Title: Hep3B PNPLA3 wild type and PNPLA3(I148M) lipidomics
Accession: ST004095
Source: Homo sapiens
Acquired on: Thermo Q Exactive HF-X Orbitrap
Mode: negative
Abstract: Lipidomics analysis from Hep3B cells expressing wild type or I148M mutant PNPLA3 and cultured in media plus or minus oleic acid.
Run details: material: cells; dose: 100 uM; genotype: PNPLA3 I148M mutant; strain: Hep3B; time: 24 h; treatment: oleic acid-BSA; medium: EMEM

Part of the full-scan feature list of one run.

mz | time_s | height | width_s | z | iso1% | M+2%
1584.1208 | 672 | 9.3e5 | 9 | 1 | 98 | -
1610.1369 | 673 | 5.4e5 | 11 | - | - | -
860.5459 | 673 | 3.8e5 | 9 | - | - | -
852.5763 | 673 | 3.7e7 | 11 | 1 | 53 | 16
787.5506 | 673 | 7.6e5 | 8 | - | - | -
920.5654 | 673 | 6.3e5 | 10 | 1 | 63 | -
734.4969 | 673 | 6.0e5 | 8 | 1 | 53 | -
861.5499 | 674 | 4.7e7 | 7 | 1 | 50 | 16
834.5294 | 674 | 1.1e7 | 10 | 1 | 54 | 16
929.5386 | 674 | 7.6e5 | 5 | 1 | 40 | -
1593.0933 | 674 | 4.3e5 | 8 | 1 | 96 | 54
1560.1177 | 675 | 6.6e5 | 17 | - | - | -
1619.1090 | 675 | 5.7e5 | 7 | 1 | 96 | 54
1611.1399 | 675 | 5.1e5 | 11 | 1 | 65 | -
802.6489 | 675 | 4.4e5 | 17 | - | - | -
802.5607 | 677 | 6.9e7 | 22 | 1 | 48 | 14
749.5815 | 677 | 5.7e6 | 10 | 1 | 44 | 11
568.4943 | 677 | 1.3e6 | 7 | 1 | 35 | -
636.4827 | 677 | 7.7e5 | 8 | 1 | 29 | -
840.5535 | 677 | 5.5e5 | 9 | - | - | -
738.5084 | 678 | 4.8e7 | 7 | 1 | 46 | 12
870.5479 | 678 | 1.2e6 | 18 | 1 | 49 | -
806.4967 | 678 | 6.9e5 | 8 | 1 | 58 | -
1561.1224 | 678 | 6.2e5 | 14 | - | - | -
1546.0839 | 678 | 4.9e5 | 6 | 1 | 54 | -
689.5606 | 678 | 3.7e5 | 10 | - | - | -
1496.0686 | 679 | 1.1e6 | 6 | 1 | 70 | 46
689.4961 | 679 | 1.7e6 | 19 | - | - | -
1504.0379 | 679 | 5.1e5 | 5 | 1 | 94 | -
760.5137 | 680 | 1.3e7 | 9 | 1 | 41 | 12
878.5917 | 680 | 9.4e5 | 19 | 1 | 53 | -
911.5656 | 681 | 4.5e6 | 5 | 1 | 52 | 16
1523.0884 | 681 | 1.1e6 | 12 | - | - | -
721.5028 | 681 | 1.1e6 | 6 | 1 | 33 | -
231.9313 | 682 | 2.6e6 | 9 | - | - | -
886.0422 | 682 | 6.1e5 | 9 | - | - | -
885.5502 | 683 | 2.2e8 | 6 | 1 | 52 | 16
953.5370 | 683 | 1.9e6 | 7 | 1 | 41 | 24
1772.1058 | 683 | 1.7e6 | 4 | 1 | 112 | 64
1643.1103 | 683 | 1.0e6 | 7 | 1 | 116 | 59
221.3872 | 683 | 4.3e5 | 7 | - | - | -
764.4195 | 683 | 3.9e5 | 10 | - | - | -
221.3935 | 683 | 3.6e5 | 7 | - | - | -
1651.0802 | 684 | 3.0e6 | 5 | 1 | 108 | 53
214.4207 | 684 | 7.1e5 | 10 | - | - | -
1524.0912 | 684 | 6.0e5 | 12 | - | - | -
764.1497 | 684 | 4.3e5 | 10 | - | - | -
764.5239 | 685 | 1.4e8 | 9 | 1 | 48 | 13
1530.0541 | 685 | 1.6e6 | 6 | 1 | 94 | 47
214.4240 | 685 | 5.4e5 | 18 | - | - | -
877.9223 | 685 | 4.5e5 | 7 | - | - | -
893.2778 | 685 | 4.3e5 | 8 | - | - | -
832.5113 | 686 | 1.9e6 | 11 | 1 | 41 | -
1522.0842 | 686 | 1.2e6 | 10 | - | - | -
770.7214 | 686 | 4.0e5 | 8 | - | - | -
758.4015 | 686 | 3.8e5 | 5 | - | - | -
848.5446 | 687 | 5.3e5 | 15 | 1 | 62 | -
1552.0566 | 687 | 4.3e5 | 4 | 1 | 106 | 54
747.5188 | 688 | 1.7e7 | 9 | 1 | 46 | 13
1548.1019 | 688 | 3.9e5 | 10 | 1 | 125 | 47
786.5294 | 689 | 2.5e7 | 11 | 1 | 46 | 12
715.5117 | 689 | 5.7e6 | 13 | - | - | -
790.5389 | 691 | 1.0e7 | 7 | 1 | 52 | 14
828.5764 | 693 | 3.3e7 | 14 | 1 | 50 | 14
714.5083 | 693 | 1.3e7 | 12 | - | - | -
761.5808 | 693 | 2.5e6 | 12 | 1 | 43 | 12
896.5637 | 693 | 9.4e5 | 11 | 1 | 47 | -
782.4957 | 693 | 4.6e5 | 13 | 1 | 46 | -
768.5566 | 693 | 5.4e5 | 14 | - | - | -
861.5497 | 695 | 1.6e6 | 6 | 1 | 53 | -
773.5342 | 696 | 2.1e7 | 8 | 1 | 47 | 13
841.5223 | 696 | 4.1e5 | 8 | 1 | 43 | -
810.5295 | 697 | 1.6e7 | 10 | 1 | 52 | 14
740.5243 | 699 | 3.8e7 | 8 | 1 | 47 | 12
808.5114 | 700 | 1.2e6 | 12 | 1 | 46 | -
800.5460 | 700 | 6.8e5 | 14 | 1 | 42 | -
746.5136 | 701 | 4.8e6 | 7 | - | - | -
836.5446 | 702 | 3.8e6 | 10 | 1 | 51 | 16
797.5355 | 704 | 8.5e5 | 7 | 1 | 55 | 17
772.5292 | 705 | 1.7e6 | 10 | - | - | -
764.5458 | 706 | 3.2e6 | 10 | 1 | 47 | 12
873.5501 | 706 | 6.2e5 | 7 | 1 | 53 | -
752.5239 | 708 | 1.2e6 | 11 | 1 | 44 | 14
797.6047 | 708 | 4.0e7 | 13 | 1 | 46 | 13
865.5917 | 708 | 1.3e6 | 12 | 1 | 50 | 18
878.5919 | 708 | 9.4e5 | 16 | - | - | -
737.5835 | 708 | 9.3e5 | 12 | 1 | 47 | 12
796.5986 | 709 | 2.6e6 | 13 | - | - | -
824.5450 | 709 | 1.1e6 | 14 | 1 | 51 | -
858.5494 | 710 | 5.2e5 | 14 | - | - | -
879.5954 | 711 | 5.4e5 | 16 | 1 | 33 | -
1096.6999 | 712 | 1.2e6 | 8 | 1 | 63 | 24
790.5619 | 713 | 1.6e7 | 15 | 1 | 49 | 13
709.5523 | 715 | 4.0e6 | 7 | 1 | 40 | 10
854.5917 | 717 | 6.3e6 | 18 | 1 | 51 | -
775.5509 | 717 | 2.1e6 | 9 | - | - | -
849.5493 | 717 | 3.9e5 | 6 | 1 | 87 | -
801.5660 | 718 | 2.6e6 | 10 | - | - | -
702.5084 | 718 | 2.4e6 | 10 | 1 | 43 | 11
913.5802 | 718 | 4.3e5 | 9 | 1 | 41 | 13
